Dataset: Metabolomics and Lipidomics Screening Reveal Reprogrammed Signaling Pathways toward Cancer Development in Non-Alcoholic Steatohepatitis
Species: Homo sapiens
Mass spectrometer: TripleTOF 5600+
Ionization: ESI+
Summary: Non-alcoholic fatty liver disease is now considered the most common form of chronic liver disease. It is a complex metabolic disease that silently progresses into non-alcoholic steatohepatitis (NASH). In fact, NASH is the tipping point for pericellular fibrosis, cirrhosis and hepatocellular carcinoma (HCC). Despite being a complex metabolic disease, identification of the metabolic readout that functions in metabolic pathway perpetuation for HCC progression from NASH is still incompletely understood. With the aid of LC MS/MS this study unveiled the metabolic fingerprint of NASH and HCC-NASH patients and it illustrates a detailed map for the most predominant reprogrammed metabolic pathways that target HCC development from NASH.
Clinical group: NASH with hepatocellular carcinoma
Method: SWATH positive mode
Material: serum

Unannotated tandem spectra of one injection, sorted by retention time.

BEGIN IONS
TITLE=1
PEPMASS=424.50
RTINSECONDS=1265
273.0675 48
333.2796 52
357.2804 77
375.2938 77
377.3237 42
387.3222 63
389.3275 47
401.3253 43
403.3229 81
405.3373 83
413.2244 76
415.2815 100
417.3439 49
421.3333 58
END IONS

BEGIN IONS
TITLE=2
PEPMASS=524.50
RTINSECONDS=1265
475.3792 54
491.3738 43
493.3875 60
501.3906 74
503.3137 80
505.3270 95
506.3322 37
507.3559 74
508.3638 37
509.3480 100
513.3533 46
515.3693 61
519.4009 80
520.4045 38
END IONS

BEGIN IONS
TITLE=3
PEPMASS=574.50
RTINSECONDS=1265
519.4043 28
537.4144 25
550.6279 78
551.3604 43
551.6304 40
557.3710 54
559.3953 100
560.4007 39
561.4034 35
562.4227 29
563.3400 27
569.2957 37
570.4523 46
571.3342 30
END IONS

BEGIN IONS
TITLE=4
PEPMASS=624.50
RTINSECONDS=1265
355.0700 39
415.2508 33
603.4036 33
605.4349 34
610.1842 57
611.1850 37
611.3367 37
613.3244 39
614.4841 100
615.3483 32
615.4806 44
617.3712 32
619.4068 48
621.4142 40
END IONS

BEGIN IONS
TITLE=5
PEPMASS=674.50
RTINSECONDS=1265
184.0731 100
459.2731 14
651.4376 17
652.4504 8
658.5096 58
659.3932 11
659.5095 29
661.4104 18
662.4121 8
663.4415 29
664.4386 17
665.4347 21
667.4172 12
670.4198 9
END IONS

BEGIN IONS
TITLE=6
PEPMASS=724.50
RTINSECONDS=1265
184.0740 87
185.0778 10
664.4622 5
680.4440 9
681.4392 6
682.4481 5
701.5571 100
702.5603 61
703.4370 4
703.5706 48
704.5739 20
705.5691 6
707.4842 3
713.4933 3
END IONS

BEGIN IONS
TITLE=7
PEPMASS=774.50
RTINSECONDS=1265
184.0725 75
751.4421 22
751.5674 30
754.5266 30
755.5511 28
756.5514 47
757.5319 36
758.5541 30
759.2103 28
760.5390 41
767.4918 100
768.4911 57
769.4996 31
770.5204 28
END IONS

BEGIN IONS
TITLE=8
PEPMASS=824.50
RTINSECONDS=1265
184.0718 64
309.2797 37
804.5306 44
805.5496 46
806.5728 74
807.5593 43
809.5317 50
810.5516 38
811.5129 100
814.5806 45
815.5311 46
817.5688 42
818.4985 95
819.5458 38
END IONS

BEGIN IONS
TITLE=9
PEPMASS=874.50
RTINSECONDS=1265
599.5027 69
603.5312 72
627.5333 32
739.5124 45
854.5777 39
855.5408 100
856.5322 48
857.5374 49
858.5583 32
859.5215 43
860.5069 32
866.5287 35
869.5583 40
870.5648 40
END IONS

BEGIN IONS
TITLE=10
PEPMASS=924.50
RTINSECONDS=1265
513.2907 52
627.5376 100
628.5357 50
901.5267 67
902.5275 56
904.4767 35
905.5093 73
906.5831 46
909.5359 68
910.5759 51
911.5190 43
915.0853 42
919.4633 46
922.0219 42
END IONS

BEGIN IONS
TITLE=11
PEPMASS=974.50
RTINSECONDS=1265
491.3186 42
493.3487 31
503.3114 83
505.3315 47
507.3510 44
508.3663 31
515.3616 44
529.3051 82
531.3417 100
533.3741 30
547.3032 44
965.6693 53
967.6135 38
969.6689 33
END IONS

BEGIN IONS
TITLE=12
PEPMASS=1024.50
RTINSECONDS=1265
505.3243 58
553.3217 65
569.2983 100
1001.5933 75
1003.6421 79
1004.5698 64
1007.6599 70
1008.6360 63
1009.6347 85
1011.5134 61
1011.6699 96
1013.6551 67
1015.6456 68
1017.6153 83
END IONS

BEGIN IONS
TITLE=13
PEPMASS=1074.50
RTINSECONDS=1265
587.3122 57
613.3289 74
739.5190 86
1051.6499 47
1053.6989 85
1055.5927 49
1059.6533 59
1060.6783 82
1061.6932 85
1063.7197 46
1065.5863 100
1068.6675 68
1068.8905 56
1069.5906 49
END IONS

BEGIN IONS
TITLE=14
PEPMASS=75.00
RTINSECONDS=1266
53.0032 21
53.0380 5
55.0548 4
56.0513 6
59.0497 100
60.0532 8
61.0304 13
65.0373 3
69.0466 12
70.0665 6
72.0807 6
END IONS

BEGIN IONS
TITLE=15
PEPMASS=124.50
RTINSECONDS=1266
58.0666 23
59.0495 100
59.0740 31
65.0395 36
72.0819 17
73.0657 25
77.0403 28
79.0555 20
91.0561 26
108.0805 20
114.0865 15
118.0872 68
121.0288 19
122.0992 22
END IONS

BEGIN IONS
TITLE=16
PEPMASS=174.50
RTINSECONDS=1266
93.0700 9
102.0924 13
107.0493 8
133.0993 8
135.0450 12
135.1082 14
149.0239 30
151.1163 9
158.0974 14
158.1547 100
159.1563 13
162.1149 9
163.0420 11
170.0965 16
END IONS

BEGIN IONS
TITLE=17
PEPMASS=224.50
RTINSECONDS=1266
91.0541 19
119.0837 18
133.1000 16
145.0983 18
149.0219 90
155.0739 16
159.0629 19
205.1572 100
206.1633 26
207.0334 16
207.1671 16
217.1065 22
219.1699 23
220.1796 28
END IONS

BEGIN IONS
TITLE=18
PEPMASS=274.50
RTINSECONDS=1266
57.0690 4
121.0276 4
149.0221 100
150.0258 12
205.0860 6
251.1994 3
256.2968 6
270.2786 6
END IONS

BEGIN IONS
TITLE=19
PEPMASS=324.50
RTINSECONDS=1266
139.0019 43
147.0794 61
151.0988 56
157.0131 46
253.2146 50
277.2136 44
285.2437 49
289.2686 38
304.2998 100
308.2445 31
309.2433 40
311.2554 52
317.1126 63
319.2767 59
END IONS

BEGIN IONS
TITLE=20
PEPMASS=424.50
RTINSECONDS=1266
273.0681 50
333.2800 48
357.2785 85
375.2916 62
389.3192 52
401.3157 48
403.3239 87
405.3362 76
413.2252 87
413.3120 46
415.2878 100
415.3470 49
417.3401 49
421.3353 53
END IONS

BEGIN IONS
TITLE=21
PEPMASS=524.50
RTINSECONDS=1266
457.3659 41
475.3786 65
491.3708 41
493.3878 65
501.3908 76
503.3141 76
505.3284 99
507.3564 81
509.3398 100
513.3535 50
515.3676 71
517.3821 40
519.3990 81
520.4033 46
END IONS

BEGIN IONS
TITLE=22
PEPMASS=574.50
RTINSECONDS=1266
519.4058 28
537.4150 27
550.6312 91
551.3655 52
551.6338 49
555.3557 29
557.3713 55
559.3986 100
560.4002 43
561.4096 39
562.4237 46
569.2972 33
570.4602 55
571.3345 36
END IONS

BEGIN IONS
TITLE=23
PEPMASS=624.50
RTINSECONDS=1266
355.0691 35
415.2534 34
601.3911 37
603.4001 47
604.4156 33
605.4074 48
610.1849 54
611.3292 45
613.3286 53
614.4879 100
615.3389 48
615.4841 50
619.4080 48
621.4073 49
END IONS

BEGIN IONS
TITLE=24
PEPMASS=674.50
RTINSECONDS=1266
184.0740 100
459.2849 15
650.4455 11
651.4540 10
658.5121 59
659.3979 19
659.5160 31
661.4160 22
662.4241 11
663.4343 34
664.4355 21
665.4364 23
669.4097 10
671.4090 9
END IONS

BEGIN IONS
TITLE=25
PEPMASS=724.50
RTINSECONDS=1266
184.0726 86
185.0765 11
664.4698 4
680.4362 13
682.4509 5
701.4138 4
701.5571 100
702.5576 64
703.5707 47
704.5748 21
705.5692 6
706.5735 4
713.5032 4
715.5716 4
END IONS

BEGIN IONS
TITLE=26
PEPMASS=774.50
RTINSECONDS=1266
184.0733 96
751.5778 30
754.5263 51
755.5452 35
756.5570 48
757.5656 35
758.2108 34
758.5559 52
759.5643 37
761.0145 37
767.4969 100
768.5146 77
769.4954 46
771.5336 42
END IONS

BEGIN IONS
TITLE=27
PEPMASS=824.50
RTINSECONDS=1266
184.0742 45
804.5287 57
804.5938 39
805.5432 54
806.5626 58
809.5002 52
810.5664 50
811.5227 100
812.5260 58
813.5303 36
817.5659 41
818.5153 73
819.5323 45
822.5508 36
END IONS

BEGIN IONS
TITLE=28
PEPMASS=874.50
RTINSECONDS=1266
599.5033 87
603.5280 100
604.5308 55
627.5330 55
853.5656 67
855.5426 61
856.5485 73
858.5487 77
859.5155 76
861.5292 48
866.5235 49
867.5025 53
869.5392 55
870.5652 51
END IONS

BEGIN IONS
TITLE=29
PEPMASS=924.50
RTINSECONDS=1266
513.3020 38
525.3001 52
531.2975 34
627.5398 100
628.5441 51
901.5446 79
902.5096 34
903.5220 30
905.5644 43
909.5610 78
910.5601 42
915.6229 43
916.5753 39
921.5330 37
END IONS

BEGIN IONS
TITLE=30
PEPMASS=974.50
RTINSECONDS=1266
499.2890 54
513.3005 92
529.3188 100
531.3189 79
543.2843 72
545.3127 87
567.2807 66
569.2916 74
963.4833 57
964.4825 61
965.6634 55
967.5852 83
969.6341 89
970.6215 63
END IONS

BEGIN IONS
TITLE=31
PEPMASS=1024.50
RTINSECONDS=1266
551.3229 55
555.3511 73
559.3919 58
569.3059 62
739.5220 67
1001.5247 53
1001.6443 57
1007.6470 52
1011.6017 100
1013.6636 52
1015.6382 75
1016.6589 53
1019.6258 65
1021.6666 53
END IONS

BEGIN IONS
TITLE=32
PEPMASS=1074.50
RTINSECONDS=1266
569.2675 52
597.3403 62
739.5101 52
1052.6733 50
1053.5789 69
1054.6932 50
1059.6582 100
1064.6841 46
1066.7704 61
1068.6510 72
1069.6078 56
1069.7041 59
1070.6199 68
1072.6548 61
END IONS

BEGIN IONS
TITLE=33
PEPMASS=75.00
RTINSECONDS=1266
51.0219 4
53.0005 15
53.0380 5
58.0275 4
59.0483 100
60.0497 12
61.0283 12
69.0430 13
70.0645 4
72.0428 3
72.0807 5
END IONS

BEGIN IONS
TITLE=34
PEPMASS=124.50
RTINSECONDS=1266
58.0656 35
59.0502 100
60.0493 14
65.0396 48
72.0826 19
73.0654 48
77.0395 19
79.0553 21
91.0555 18
106.0675 14
108.0800 14
118.0865 83
121.0306 19
122.0993 22
END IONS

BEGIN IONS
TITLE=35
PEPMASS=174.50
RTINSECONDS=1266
79.0525 12
93.0693 12
102.0895 16
117.0652 14
135.0449 13
135.1107 10
149.0221 43
157.0874 13
158.0952 14
158.1545 100
159.1595 14
162.1166 15
170.0960 12
172.0998 16
END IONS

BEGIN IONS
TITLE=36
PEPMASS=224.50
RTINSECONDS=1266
131.0822 17
133.0960 15
147.1127 14
149.0224 100
159.0647 25
161.1335 16
183.1129 14
203.1407 15
205.1560 76
207.0308 26
207.1713 20
214.0848 15
217.1093 28
220.1785 25
END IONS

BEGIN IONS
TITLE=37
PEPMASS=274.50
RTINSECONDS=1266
57.0697 3
81.0699 3
121.0262 4
149.0229 100
150.0257 17
205.0838 7
256.3002 6
270.2773 5
END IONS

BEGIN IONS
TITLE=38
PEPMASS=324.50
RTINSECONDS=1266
69.0703 45
133.0961 46
139.0041 57
147.0806 79
151.0976 76
157.0136 57
253.2167 46
277.2169 69
285.2443 69
304.3035 100
311.2577 52
317.1146 46
319.2808 60
320.2921 47
END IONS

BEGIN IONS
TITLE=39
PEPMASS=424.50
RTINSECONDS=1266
273.0687 47
357.2779 71
375.3001 68
385.3087 53
387.3256 52
401.3225 58
403.3293 100
405.3361 77
413.2247 90
413.3150 55
415.2853 64
415.3487 65
417.3377 69
421.3361 62
END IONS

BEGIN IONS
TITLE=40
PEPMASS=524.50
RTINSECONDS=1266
281.0509 37
457.3676 42
475.3780 62
491.3741 45
493.3853 56
501.3910 78
503.3126 63
505.3262 100
507.3503 75
508.3610 38
509.3271 63
513.3521 56
515.3701 70
519.4011 93
END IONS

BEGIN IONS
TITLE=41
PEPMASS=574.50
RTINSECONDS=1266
519.4057 47
537.4149 34
550.6303 100
551.3688 43
551.6341 48
555.3511 32
557.3759 63
559.3987 97
560.4007 44
561.4142 34
569.3045 41
570.4598 65
571.3427 38
571.4568 33
END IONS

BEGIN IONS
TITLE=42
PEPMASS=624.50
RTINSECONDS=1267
355.0704 42
415.2560 29
601.3961 24
603.4103 34
605.4173 45
610.1888 55
611.1887 28
612.1863 24
613.3337 36
614.4876 100
615.4854 55
617.3860 25
619.4097 40
621.4191 26
END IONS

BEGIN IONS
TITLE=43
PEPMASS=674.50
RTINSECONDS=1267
184.0723 100
459.2784 15
651.4533 18
655.3837 11
657.4326 13
658.5076 62
659.4003 15
659.5115 25
661.4039 26
662.4120 11
663.4261 28
664.4358 21
665.4401 21
666.4239 12
END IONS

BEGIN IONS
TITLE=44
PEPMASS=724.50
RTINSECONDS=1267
184.0721 90
185.0744 9
664.4653 6
680.4418 10
681.4420 6
682.4542 6
701.5563 100
702.5576 65
703.4222 3
703.5682 48
704.5724 21
705.5815 8
713.4992 4
716.5543 3
END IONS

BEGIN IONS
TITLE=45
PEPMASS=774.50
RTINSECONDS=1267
184.0715 100
309.2776 34
751.5613 43
753.5162 37
754.5362 32
756.5557 53
757.5397 42
758.5571 41
759.5239 32
760.5297 44
761.0051 31
767.5159 78
768.5021 64
769.5399 35
END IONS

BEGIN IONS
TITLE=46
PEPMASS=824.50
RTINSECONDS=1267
184.0747 78
309.2808 67
549.4926 42
568.5245 43
739.5115 38
802.5577 60
804.5604 81
806.5646 100
807.5727 55
811.5157 71
812.5230 52
814.5736 60
816.5481 39
818.5185 69
END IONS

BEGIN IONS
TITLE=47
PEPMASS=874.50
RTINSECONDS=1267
577.5267 40
599.5116 100
600.5124 42
603.5331 89
604.5385 51
627.5449 36
739.5236 32
854.5799 37
856.5735 43
858.5687 33
859.5349 69
861.5466 37
865.5465 37
870.5497 49
END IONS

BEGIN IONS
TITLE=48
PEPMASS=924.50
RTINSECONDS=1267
491.3129 25
513.3010 33
513.3551 23
525.2960 32
627.5323 100
628.5393 42
901.5663 37
903.5563 23
905.5254 28
906.4876 23
909.5439 28
912.6262 36
919.5851 29
922.0104 34
END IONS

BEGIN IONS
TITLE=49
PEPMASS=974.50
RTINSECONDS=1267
489.3484 64
505.3272 69
513.2944 45
529.3079 100
531.3342 92
545.3134 52
547.2818 52
739.5200 47
955.5967 57
958.5714 51
961.6190 50
963.5062 78
964.6928 52
971.6407 51
END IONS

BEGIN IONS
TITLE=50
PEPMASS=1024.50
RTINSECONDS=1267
503.3169 60
541.2683 76
543.2867 63
545.3103 69
549.2950 57
553.3175 100
571.3416 60
739.5089 72
1003.6492 61
1004.5099 72
1008.7067 57
1017.6765 66
1020.6430 79
1021.6805 63
END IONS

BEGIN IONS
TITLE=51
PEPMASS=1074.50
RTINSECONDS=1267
569.2914 57
575.3620 50
595.3486 73
613.3320 71
739.5230 63
1051.6846 55
1054.6230 61
1058.6978 67
1060.7328 55
1061.6907 100
1062.5526 61
1065.7047 51
1067.6300 57
1071.5822 84
END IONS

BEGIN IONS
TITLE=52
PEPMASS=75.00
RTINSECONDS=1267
53.0028 17
53.0374 5
56.0488 6
58.0656 3
59.0489 100
60.0469 20
60.0805 4
61.0272 8
61.0429 3
65.0389 3
69.0448 23
70.0635 4
72.0445 3
72.0798 11
END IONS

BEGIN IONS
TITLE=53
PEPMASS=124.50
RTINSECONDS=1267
58.0643 30
59.0487 100
59.0715 16
65.0372 42
72.0801 23
73.0643 26
77.0380 27
79.0526 12
106.0655 21
114.0925 13
118.0850 96
120.0791 20
121.0284 27
122.0962 29
END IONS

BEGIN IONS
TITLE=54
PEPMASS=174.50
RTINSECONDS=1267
57.0689 8
73.0622 10
102.0902 15
135.1081 8
149.0228 34
151.1032 8
157.0838 9
158.0982 10
158.1524 100
159.0962 9
159.1553 15
162.1175 10
163.0393 10
163.1153 10
END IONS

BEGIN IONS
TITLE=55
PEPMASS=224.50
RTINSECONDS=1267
81.0682 16
121.0270 14
123.1143 16
145.0966 20
149.0223 74
159.0648 25
177.0512 18
177.1241 17
205.1571 100
206.1628 22
217.1085 18
219.1754 23
220.1824 36
222.1275 15
END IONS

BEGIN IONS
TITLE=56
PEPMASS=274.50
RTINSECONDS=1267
57.0702 3
121.0274 4
149.0243 100
150.0275 9
205.0877 7
256.3031 5
270.2808 4
END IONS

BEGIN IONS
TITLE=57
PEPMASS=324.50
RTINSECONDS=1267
95.0857 35
112.8963 43
139.0028 75
147.0806 37
151.0974 47
157.0128 52
277.2144 40
297.2417 32
301.1427 48
304.2990 100
305.2452 36
307.2462 46
311.2545 75
317.1103 36
END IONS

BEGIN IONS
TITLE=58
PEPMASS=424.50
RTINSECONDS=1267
357.2766 56
375.3088 70
387.3245 50
389.3391 49
401.3258 45
403.3203 100
405.3400 75
413.2242 64
413.3270 43
415.2850 65
415.3473 62
417.3405 70
419.3192 52
421.3320 60
END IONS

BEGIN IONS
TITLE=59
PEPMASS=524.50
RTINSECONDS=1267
457.3662 44
475.3775 74
493.3851 68
501.3928 84
502.3942 42
503.3152 83
505.3294 100
507.3510 91
509.3485 89
510.3366 43
513.3517 65
515.3683 86
517.3837 44
519.4033 84
END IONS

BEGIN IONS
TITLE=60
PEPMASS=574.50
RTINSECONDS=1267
519.4050 25
550.6304 100
551.3618 39
551.6317 47
555.3539 31
557.3693 64
559.3986 90
560.4044 35
561.4070 45
562.4227 31
569.3046 40
570.4599 57
571.3389 38
571.4576 25
END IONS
